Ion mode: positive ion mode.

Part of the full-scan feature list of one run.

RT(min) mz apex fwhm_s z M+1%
9.07 366.027 1.9e1 5 - -
9.09 115.970 2.0e1 4 - -
9.09 171.992 1.3e1 6 - -
9.10 186.958 3.2e1 3 - -
9.11 288.280 2.7e1 4 - -
9.12 128.956 4.8e1 46 - -
9.12 141.960 4.3e1 6 - -
9.12 139.985 2.1e1 6 - -
9.13 281.094 4.9e1 10 - -
9.13 110.027 1.4e1 5 - -
9.14 486.067 5.1e1 9 - -
9.15 405.197 7.5e1 5 - -
9.15 425.116 7.0e1 8 - -
9.15 488.236 3.4e1 8 - -
9.16 475.223 4.9e1 7 - -
9.16 792.317 2.0e1 3 - -
9.17 369.157 4.1e1 10 - -
9.17 122.079 1.4e1 4 - -
9.17 130.972 4.3e1 4 - -
9.19 158.005 3.5e1 18 - -
9.20 169.977 1.5e1 4 - -
9.22 186.955 4.1e1 17 - -
9.23 159.971 1.3e1 9 - -
9.23 111.983 2.2e1 4 - -
9.25 184.978 1.4e1 3 - -
9.27 141.965 4.6e1 8 - -
9.27 139.989 2.3e1 6 - -
9.29 156.962 1.4e1 9 - -
9.30 130.972 4.7e1 8 - -
9.34 111.524 1.8e1 7 - -
9.35 100.516 1.4e1 5 - -
9.36 115.968 2.4e1 6 - -
9.37 111.987 1.7e1 11 - -
9.39 130.970 5.0e1 38 - -
9.39 184.988 1.5e1 5 - -
9.39 143.961 1.4e1 5 - -
9.39 130.007 1.9e1 4 - -
9.40 275.197 1.7e1 4 - -
9.41 139.989 2.2e1 6 - -
9.45 102.017 1.5e1 5 - -
